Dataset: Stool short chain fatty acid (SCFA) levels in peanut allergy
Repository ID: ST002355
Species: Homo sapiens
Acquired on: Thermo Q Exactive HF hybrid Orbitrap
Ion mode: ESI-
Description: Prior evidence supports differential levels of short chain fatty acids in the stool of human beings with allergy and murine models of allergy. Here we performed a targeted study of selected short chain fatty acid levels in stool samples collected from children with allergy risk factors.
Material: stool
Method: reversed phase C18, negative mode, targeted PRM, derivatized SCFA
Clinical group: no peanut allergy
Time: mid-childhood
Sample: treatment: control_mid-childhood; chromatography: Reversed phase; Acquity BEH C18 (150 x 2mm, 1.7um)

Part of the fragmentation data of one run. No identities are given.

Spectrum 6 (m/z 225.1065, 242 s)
107.0363	2
137.0343	45
152.0450	13
182.1003	15
207.0957	2
225.1065	100

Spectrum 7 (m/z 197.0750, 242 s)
106.0278	1
122.0235	10
129.0544	4
137.0343	18
150.0182	6
150.0742	2
151.0591	1
153.0515	22
153.0632	6
154.0691	17
178.0244	8
178.0572	1
179.0641	2
197.0749	100

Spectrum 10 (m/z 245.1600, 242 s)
122.0233	2
137.0344	26
138.0401	2
153.0515	12
154.0700	2
178.0240	1
201.1473	1
202.1534	4
227.1494	1
245.1598	100

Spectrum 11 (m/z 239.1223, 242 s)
98.9938	2
122.0230	2
137.0343	31
151.0498	2
152.0452	18
195.1373	2
196.1160	13
239.1221	100

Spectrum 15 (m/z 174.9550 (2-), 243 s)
116.9272	12
118.9648	21
146.9598	100
174.9550	11

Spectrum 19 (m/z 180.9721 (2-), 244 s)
92.9186	89
92.9924	37
112.9842	69
136.9085	52
136.9823	100
180.9725	23

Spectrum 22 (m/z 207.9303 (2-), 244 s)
61.9870	15
87.9239	76
88.9316	7
103.9188	100
104.9268	12
105.9342	10
106.9424	6
118.9424	7
123.9453	11
125.8720	7
127.8691	12
137.0338	12
165.0652	9
179.9349	22

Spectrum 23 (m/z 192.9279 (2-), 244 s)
89.9244	7
90.9321	100
102.9321	32
130.9379	6
146.9221	27

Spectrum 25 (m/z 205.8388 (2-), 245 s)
101.9233	5
125.8718	100
157.8618	18
160.8408	25
161.8486	29

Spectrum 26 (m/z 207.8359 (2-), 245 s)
61.9870	13
87.9239	80
103.9188	100
104.9267	13
105.9344	11
106.9421	9
123.9447	15
125.8718	44
127.8688	80
157.8617	7
159.8587	15
162.8378	28
163.8458	30
179.9352	24

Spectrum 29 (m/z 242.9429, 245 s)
146.9598	65
152.9031	4
174.9548	100

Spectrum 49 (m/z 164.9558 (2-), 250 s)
78.9576	23
96.9588	58
96.9682	100
136.9309	35

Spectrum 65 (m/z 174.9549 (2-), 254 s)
118.9649	21
146.9599	100
174.9550	10

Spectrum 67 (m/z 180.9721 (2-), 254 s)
92.9185	11
92.9924	36
112.9842	92
136.9082	6
136.9823	100
152.9164	5
180.9724	25

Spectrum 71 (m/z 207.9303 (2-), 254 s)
87.9239	77
88.9315	8
103.9188	100
104.9265	11
105.9344	10
106.9420	8
118.9419	7
123.9448	12
127.8687	8
137.0341	4
145.9295	6
162.8371	4
165.0654	6
179.9353	26

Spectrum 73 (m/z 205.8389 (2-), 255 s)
101.9235	4
125.8718	100
157.8620	19
160.8409	24
161.8488	31
205.8392	4

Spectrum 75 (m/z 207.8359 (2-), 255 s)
87.9239	74
88.9316	7
103.9188	100
104.9269	11
105.9347	9
106.9423	8
123.9450	17
125.8718	44
127.8688	94
157.8619	9
159.8588	17
162.8379	33
163.8456	37
179.9351	27

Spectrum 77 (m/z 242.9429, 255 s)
118.9646	5
146.9597	64
174.9548	100

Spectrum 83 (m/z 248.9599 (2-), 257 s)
112.9842	100
136.9307	5
152.9153	5
174.9171	9
180.9103	7
180.9211	7
192.9277	11
202.9122	6
220.9226	12

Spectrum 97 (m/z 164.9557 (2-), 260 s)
78.9577	24
96.9587	52
96.9681	100
136.9309	37

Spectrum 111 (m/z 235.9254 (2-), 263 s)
87.9239	57
88.9319	16
90.9472	9
101.9395	8
102.9475	33
103.9188	100
104.9263	4
105.9347	5
106.9427	15
123.9448	7
145.9290	12
146.9373	40
164.9303	14
190.9270	13

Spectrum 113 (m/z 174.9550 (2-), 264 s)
118.9649	20
146.9598	100
174.9549	10

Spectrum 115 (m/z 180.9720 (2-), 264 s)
92.9185	8
92.9924	29
112.9842	88
136.9082	5
136.9823	100
152.9161	5
180.9722	24

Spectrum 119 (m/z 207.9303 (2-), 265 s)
87.9239	75
88.9319	5
103.9188	100
104.9266	13
105.9345	11
106.9423	8
118.9422	4
123.9453	16
125.8716	5
127.8689	10
137.0343	5
162.8376	5
179.9353	22

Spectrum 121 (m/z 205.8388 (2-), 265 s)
125.8717	100
157.8619	17
160.8409	21
161.8486	26

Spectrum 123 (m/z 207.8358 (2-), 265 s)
87.9239	66
88.9317	6
103.9188	79
104.9266	12
105.9345	10
123.9448	16
125.8718	50
127.8688	100
157.8615	9
159.8588	17
162.8378	34
163.8455	42
179.9350	23
207.8364	8

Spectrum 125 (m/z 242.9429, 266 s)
146.9599	64
174.9549	100

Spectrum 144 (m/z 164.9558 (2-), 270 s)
78.9577	25
96.9586	54
96.9680	100
136.9309	36

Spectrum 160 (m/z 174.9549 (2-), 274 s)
118.9648	21
146.9598	100
174.9548	9

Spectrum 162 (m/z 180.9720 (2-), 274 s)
92.9186	8
92.9924	34
112.9842	91
136.9079	4
136.9822	100
180.9725	25
